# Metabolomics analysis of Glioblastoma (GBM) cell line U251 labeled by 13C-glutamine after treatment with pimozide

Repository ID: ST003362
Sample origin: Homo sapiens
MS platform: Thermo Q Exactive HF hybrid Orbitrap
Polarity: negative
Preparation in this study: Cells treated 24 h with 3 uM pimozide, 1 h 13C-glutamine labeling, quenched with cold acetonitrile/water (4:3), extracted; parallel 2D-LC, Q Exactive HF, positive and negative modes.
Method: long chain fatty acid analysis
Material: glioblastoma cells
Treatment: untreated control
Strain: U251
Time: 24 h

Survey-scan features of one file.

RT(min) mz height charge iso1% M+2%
11.00 297.244 5.2e5 1 20 -
11.02 279.164 4.1e6 1 15 4
11.02 502.294 5.4e5 1 28 6
11.03 526.352 9.1e6 1 28 6
11.03 540.367 6.0e6 1 28 6
11.03 608.356 3.9e5 1 31 -
11.04 310.178 6.0e5 - - -
11.06 309.174 3.7e6 - - -
11.06 284.223 4.6e6 1 17 4
11.08 381.229 4.1e5 - - -
11.11 271.228 1.6e6 1 18 3
11.11 243.197 7.6e5 1 16 -
11.12 436.284 1.2e7 1 24 4
11.14 297.244 1.4e6 1 20 -
11.14 470.349 8.7e5 1 27 -
11.14 484.365 4.7e5 1 31 -
11.14 281.249 5.9e5 1 20 -
11.15 343.171 1.5e6 1 25 4
11.15 269.212 7.5e5 1 17 -
11.16 523.287 6.7e5 1 22 4
11.16 539.355 5.3e5 - - -
11.16 524.336 2.7e6 1 29 -
11.16 478.294 1.3e7 1 26 5
11.16 522.284 2.4e6 - - -
11.16 538.351 1.8e6 - - -
11.18 526.294 2.1e6 1 32 7
11.18 199.171 6.8e5 1 13 -
11.20 537.368 6.0e5 - - -
11.20 551.383 4.0e5 - - -
11.22 566.347 2.1e7 1 30 7
11.22 580.363 1.4e7 1 32 7
11.22 563.348 8.8e5 1 32 6
11.22 508.754 4.9e5 2 61 -
11.22 638.278 4.0e5 - - -
11.22 648.351 5.9e5 1 34 -
11.23 512.336 8.2e5 1 27 5
11.25 597.305 6.7e6 1 31 7
11.25 502.294 1.6e6 1 28 6
11.26 255.590 4.0e5 - - -
11.27 255.088 1.5e6 - - -
11.28 601.392 4.1e5 1 23 -
11.28 614.405 9.3e5 1 32 7
11.28 379.156 4.8e5 1 23 -
11.29 343.171 5.3e6 1 27 3
11.29 312.172 5.0e6 - - -
11.29 600.388 1.4e6 - - -
11.29 313.165 9.6e5 - - -
11.29 511.183 7.1e5 1 28 -
11.29 389.177 4.4e5 1 28 -
11.30 311.169 2.6e7 - - -
11.30 393.172 4.2e5 1 24 -
11.31 528.310 3.8e6 1 30 -
11.31 590.347 9.0e5 1 33 9
11.31 604.362 5.6e5 1 36 9
11.33 328.098 4.0e5 1 27 -
11.33 199.171 2.0e7 1 13 1
11.34 699.420 2.7e6 1 37 11
11.34 685.404 2.4e6 1 35 9
11.34 557.310 4.9e5 - - -
11.36 616.364 5.7e5 1 35 8
11.38 466.294 3.8e5 1 26 -
11.39 269.212 1.3e6 1 18 -
11.43 528.273 4.5e5 1 30 9
11.43 580.363 4.3e5 1 32 8
11.43 621.306 6.0e6 - - -
11.44 622.309 2.0e6 1 25 5
11.44 507.273 6.1e5 - - -
11.45 223.171 1.0e6 1 15 6
11.47 343.171 1.3e7 1 26 4
11.47 389.176 9.2e5 - - -
11.47 483.272 6.3e5 1 25 -
11.49 325.185 8.7e6 1 21 -
11.49 451.328 7.3e5 1 25 6
11.49 465.344 6.0e5 1 26 -
11.52 552.367 2.8e6 - - -
11.52 566.384 1.8e6 1 32 7
11.52 553.370 8.8e5 1 20 -
11.53 531.273 7.3e5 1 28 -
11.53 528.309 1.3e7 1 30 6
11.53 522.284 8.1e6 1 27 5
11.53 235.171 7.7e5 - - -
11.53 555.274 7.4e5 1 30 8
11.55 353.201 2.5e6 1 19 4
11.55 406.227 4.1e5 1 23 5
11.57 271.228 3.3e6 1 18 2
11.59 616.364 1.9e6 1 37 8
11.59 630.379 1.2e6 1 38 7
11.61 462.299 2.9e6 1 27 5
11.62 597.305 1.9e7 1 30 7
11.64 411.360 4.1e5 1 27 -
11.66 550.352 7.5e5 - - -
11.66 564.368 4.5e5 1 35 -
11.66 213.186 5.1e5 1 15 -
11.67 507.273 5.1e5 1 28 -
11.68 372.276 9.0e5 1 22 -
11.68 386.292 5.2e5 1 22 -
11.69 592.363 4.3e5 1 32 8
11.69 551.344 1.1e6 1 27 -
11.70 537.328 1.2e6 1 27 6
11.71 299.259 8.9e5 1 20 3
11.71 528.272 6.7e5 1 29 -
11.73 552.273 4.4e5 - - -
11.74 335.190 6.4e5 1 17 -
11.76 434.237 4.7e5 1 27 7
11.77 250.145 1.9e7 1 15 2
11.77 621.306 1.5e7 1 33 8
11.77 504.310 9.3e5 1 28 5
11.77 295.228 4.9e5 - - -
11.80 647.322 4.8e5 1 36 -
11.81 725.435 5.2e5 - - -
11.82 711.419 5.2e5 1 38 11
11.82 592.363 7.0e5 1 32 -
11.82 606.378 4.5e5 1 35 -
11.82 480.310 1.7e6 1 26 5
11.84 483.273 1.2e6 1 26 -
11.84 269.212 8.3e5 1 18 -
11.84 494.362 9.9e5 1 28 6
11.85 480.347 1.7e6 1 27 5
11.87 450.299 4.7e5 1 28 -
11.88 397.227 1.4e6 1 22 5
11.88 205.160 1.9e6 1 16 -
11.89 568.363 7.4e5 1 31 7
11.89 582.378 4.9e5 1 30 -
11.90 362.237 7.7e5 - - -
11.91 585.305 5.9e5 1 30 8
11.95 664.421 1.8e6 1 38 9
11.95 249.150 9.2e5 1 9 -
11.95 347.172 2.6e6 1 25 8
11.95 361.188 1.5e6 1 26 -
11.95 301.166 8.1e5 1 21 7
11.97 299.259 1.8e6 1 20 4
11.98 339.200 6.4e5 1 22 -
12.00 225.186 1.7e6 1 15 12
12.02 441.253 7.7e5 1 22 7
12.02 658.420 5.9e5 1 42 11
12.02 361.167 5.8e5 - - -
12.02 257.212 4.2e5 - - -
12.02 375.183 3.8e5 - - -
12.02 293.179 3.2e7 1 16 4
12.02 407.302 1.9e6 1 23 5
12.02 421.317 1.8e6 1 25 4
12.02 587.366 4.8e5 1 34 15
12.04 572.300 3.7e5 - - -
12.04 299.202 2.0e6 1 22 3
12.04 269.212 1.6e6 1 17 -
12.04 556.305 4.0e5 1 34 -
12.05 361.260 6.7e5 1 22 16
12.05 347.244 4.0e5 1 20 -
12.07 623.321 5.5e5 1 31 9
12.07 342.265 4.1e5 - - -
12.07 377.291 3.3e6 1 23 3
12.07 391.307 3.1e6 1 23 4
12.09 323.190 1.1e6 1 18 -
12.10 297.243 1.3e6 - - -
12.10 299.259 2.1e6 1 19 5
12.12 480.310 1.2e7 1 26 5
12.12 548.297 4.6e5 1 28 6
12.12 213.186 9.5e5 1 14 -
12.15 664.422 1.7e6 1 38 9
12.15 385.260 7.2e5 1 22 5
12.16 530.325 1.7e6 1 32 6
12.16 647.322 1.5e6 1 35 9
12.16 371.244 6.3e5 1 24 -
12.16 349.124 5.6e5 1 30 -
12.16 225.186 1.0e6 - - -
12.16 509.288 2.4e6 1 28 8
12.18 596.334 4.1e5 1 35 -
12.18 520.349 9.2e5 1 30 5
12.18 523.349 1.1e7 1 29 6
12.18 537.364 9.5e6 1 30 6
12.18 568.363 4.6e6 1 31 7
12.18 477.343 6.2e5 1 29 -
12.18 540.337 5.9e5 1 33 -
12.18 605.352 4.3e5 - - -
12.18 433.141 5.1e6 1 27 5
12.18 582.378 2.8e6 1 34 8
12.18 513.320 5.2e5 1 28 37
12.18 554.327 5.2e5 1 31 7
12.20 249.186 1.7e6 - - -
12.22 563.345 3.7e5 - - -
12.25 339.200 8.5e5 - - -
12.25 397.307 8.3e5 1 26 6
12.27 524.299 1.5e6 1 28 6
12.28 213.186 2.7e6 1 14 1
12.29 225.186 9.5e5 - - -
12.30 271.228 2.1e6 1 18 -
12.30 297.243 1.8e6 - - -
12.32 372.160 7.6e5 1 27 -
12.34 635.320 6.6e5 1 35 9
12.34 299.259 4.3e5 1 21 -
12.35 407.187 4.4e5 1 24 3
12.35 325.184 2.7e7 1 21 4
12.35 393.172 7.4e5 - - -
12.35 651.376 4.3e5 1 41 19
12.35 237.186 5.0e5 1 17 -
12.36 690.436 1.3e6 1 40 12
12.39 530.325 5.0e6 1 30 6
12.39 295.228 5.6e5 - - -
12.40 269.212 1.0e6 1 17 -
12.40 249.186 6.3e5 1 18 -
12.42 599.320 4.2e6 1 30 -
12.42 381.247 5.4e5 1 26 7
12.42 373.260 3.9e5 1 22 14
12.43 623.322 1.2e6 1 32 9
12.44 388.156 7.3e5 1 25 -
12.44 632.395 6.5e5 1 37 12
12.44 618.379 1.1e6 1 36 9
12.45 225.186 2.7e6 1 16 5
12.47 372.161 5.4e5 1 26 3
12.47 241.160 2.7e6 1 20 2
12.50 415.322 2.4e6 1 30 5
12.50 461.327 1.1e6 1 31 6
12.52 554.383 3.3e6 1 31 7
12.52 568.399 1.8e6 1 32 7
12.52 506.325 1.1e6 - - -
12.53 690.438 1.2e6 1 38 10
12.54 509.288 4.4e6 1 27 7
12.54 344.281 5.5e5 1 22 -
12.56 237.186 4.3e5 1 17 -
12.57 447.333 4.1e5 - - -
12.57 297.244 1.5e6 - - -
12.57 433.317 5.0e5 - - -
12.58 594.378 1.2e6 - - -
12.58 608.394 6.8e5 1 34 -
12.58 595.382 3.8e5 1 24 -
12.59 241.160 1.0e6 1 18 -
12.60 623.321 6.1e5 1 33 8
12.60 532.302 3.8e5 - - -
12.60 464.315 1.1e7 1 26 4
12.62 387.275 1.6e6 1 21 10
12.62 373.260 1.5e6 1 24 11
12.63 533.288 4.7e5 1 28 8
12.64 552.367 2.8e6 1 31 -
12.65 566.384 1.6e6 1 30 -
12.66 549.364 1.1e6 1 33 -
12.66 368.281 6.7e5 1 24 4
12.67 524.299 1.3e7 1 27 5
12.67 367.216 1.1e6 - - -
12.67 563.381 8.2e5 1 36 9
12.67 546.281 7.2e5 - - -
12.67 388.156 1.5e6 1 25 4
12.68 389.256 4.1e5 - - -
12.69 388.253 1.9e6 - - -
12.70 297.244 1.1e6 1 20 -
12.73 506.288 4.3e5 1 30 -
12.75 599.321 2.5e7 1 30 7
12.75 699.247 4.1e5 1 42 -
12.76 681.326 5.4e5 - - -
12.79 312.254 5.6e5 1 20 -
12.79 227.202 5.2e5 1 15 -
12.79 319.228 5.0e5 1 23 -
12.79 307.195 5.0e5 1 17 -
12.79 433.317 4.1e5 1 24 -
12.80 667.308 5.5e5 1 32 9
12.82 387.275 1.9e6 1 22 -
12.82 373.260 1.6e6 1 24 10
12.82 398.328 3.9e5 1 25 -
12.83 299.260 6.9e5 1 22 -
12.84 255.175 7.4e5 1 20 -
12.85 649.337 6.9e5 - - -
12.85 251.202 1.0e7 1 17 7
12.87 421.317 6.9e5 1 26 5
12.87 435.333 5.6e5 1 26 5
12.88 692.453 6.0e5 1 41 -
12.89 271.228 1.2e7 1 18 2
12.95 297.244 9.5e5 - - -
12.97 411.243 6.0e5 - - -
12.98 692.453 5.0e5 1 38 -
13.02 321.244 1.3e6 1 23 -
13.03 227.202 1.2e6 1 15 2
13.04 239.202 4.2e5 1 18 -
13.04 370.297 1.2e6 1 23 7
13.04 384.312 6.9e5 1 25 8
13.06 449.328 4.0e5 - - -
13.07 574.316 5.4e5 1 34 -
13.11 510.320 1.0e6 1 27 6
13.14 365.234 5.3e5 1 22 -
13.14 353.216 3.8e5 1 23 -
13.15 307.195 6.5e6 1 17 22
13.15 297.244 7.7e5 1 19 -
13.15 535.304 7.7e5 1 29 10
13.16 295.189 8.9e5 1 17 -
13.16 273.207 5.7e5 1 17 -
13.16 461.291 5.0e5 1 34 -
13.16 227.202 3.8e7 1 16 3
13.16 455.269 1.1e6 1 26 -
13.16 455.411 9.4e5 1 31 9
13.16 447.275 5.4e5 1 30 -
13.16 477.393 3.8e5 1 30 -
13.16 694.432 8.5e5 - - -
13.16 708.448 5.7e5 1 41 11
13.17 337.206 2.7e6 1 18 -
13.20 319.189 7.7e5 1 19 -
13.20 251.202 3.6e7 1 18 3
13.20 333.205 5.6e5 1 20 -
13.20 503.411 5.2e5 1 35 9
13.20 297.208 4.3e5 - - -
13.20 556.305 4.2e5 1 32 5
13.22 421.227 1.4e6 1 24 -
13.22 550.315 4.2e5 - - -
13.23 321.244 7.6e5 - - -
13.24 423.276 1.1e6 1 28 5
13.24 437.291 9.6e5 1 27 5
13.25 299.259 2.2e6 1 20 3
13.25 649.338 2.9e6 1 34 -
13.27 718.469 6.0e5 1 43 -
13.27 399.276 3.9e5 - - -
13.27 338.270 5.3e5 1 21 10
13.27 257.182 4.2e5 1 8 -
13.28 255.176 2.1e7 1 20 -
13.34 301.218 1.3e6 1 22 3
13.34 241.218 5.5e5 1 16 -
13.37 187.098 1.1e6 1 10 -
13.40 403.195 1.6e6 1 26 5
13.40 297.244 9.6e5 1 19 -
13.40 347.259 4.9e5 1 25 -
13.40 255.176 9.4e6 1 19 2
13.41 625.338 4.5e5 - - -
13.45 399.276 6.9e5 1 24 -
13.45 340.203 2.4e6 - - -
13.45 413.291 6.2e5 1 25 7
13.45 341.196 4.4e5 - - -
13.46 339.200 1.1e7 - - -
13.46 720.448 8.3e5 1 42 14
13.46 734.463 4.5e5 1 43 -
13.46 407.188 4.4e5 1 25 -
13.47 277.217 1.2e6 1 20 3
13.51 297.244 1.6e6 1 20 -
13.51 406.950 4.7e5 1 13 78
13.51 389.291 2.7e6 1 25 14
13.51 375.276 3.2e6 1 23 15
13.58 449.293 4.2e5 1 29 5
13.62 187.098 6.1e5 1 11 -
13.63 277.217 1.8e6 1 20 7
13.64 433.334 1.7e6 1 28 -
13.66 323.259 5.6e5 1 24 9
13.66 265.217 8.9e5 1 19 -
13.68 253.217 1.2e7 1 17 -
13.68 643.553 2.3e6 - - -
13.68 389.327 4.5e5 1 24 -
13.68 449.349 2.2e7 1 26 5
13.68 335.221 4.0e5 1 22 5
13.68 432.334 3.1e6 - - -
13.68 425.304 2.2e6 1 25 34
13.68 321.205 4.5e5 1 20 -
13.68 435.333 2.8e7 1 26 -
13.68 644.556 9.6e5 1 38 -
13.68 255.222 6.3e5 1 16 -
13.73 405.323 4.5e5 - - -
13.73 372.276 5.4e5 1 27 -
13.73 551.380 5.6e5 1 32 8
13.73 565.397 4.4e5 1 32 -
13.73 389.291 8.4e6 1 24 13
13.73 375.276 7.6e6 1 22 13
13.74 365.247 7.9e5 - - -
13.76 625.455 6.0e5 1 35 -
13.76 381.232 1.7e6 1 22 5
13.78 241.218 2.3e6 1 16 2
13.81 433.318 2.7e6 1 25 -
13.81 447.333 1.9e6 1 25 -
13.81 425.291 5.1e5 1 27 -
13.86 253.217 1.1e7 1 18 4
13.89 433.318 5.7e6 1 26 -
13.89 447.333 3.8e6 1 26 -
13.89 430.318 4.1e5 1 27 -
13.90 363.222 3.8e5 - - -
13.92 697.359 6.9e5 1 37 12
13.92 395.244 5.0e5 1 26 4
13.95 299.259 1.5e6 1 20 11
13.98 241.218 8.7e6 1 16 2
14.02 390.269 1.4e6 1 31 10
14.02 255.233 6.0e5 1 19 -
14.02 277.217 4.4e5 - - -
14.02 401.292 3.9e6 1 25 -
14.02 415.307 2.9e6 1 25 7
14.03 297.244 9.5e5 - - -
14.03 425.291 4.7e5 1 27 -
14.07 492.346 4.2e6 1 28 5
14.07 327.233 1.2e7 1 24 3
14.10 580.399 9.6e5 1 36 8
14.10 594.415 4.8e5 1 37 8
14.10 425.259 8.1e5 1 22 6
14.12 458.350 4.3e5 1 28 5
14.12 461.349 4.2e6 1 28 5
14.12 475.365 2.8e6 1 29 6
14.12 653.303 4.8e5 1 35 9
14.12 253.218 2.4e6 1 18 -
14.17 372.312 5.8e5 - - -
14.18 425.291 1.7e6 1 27 5
14.18 439.307 1.4e6 1 29 7
14.19 303.233 2.2e7 1 22 3
14.19 371.221 6.1e5 1 23 -
14.21 279.233 4.3e6 1 20 -
14.21 659.527 6.1e5 1 46 15
14.21 401.291 1.1e7 1 25 7
14.21 415.307 1.0e7 1 26 7
14.21 391.262 1.1e6 - - -
14.22 398.292 1.0e6 1 26 8
14.23 321.211 7.6e6 1 19 4
14.29 469.284 4.3e5 1 26 -
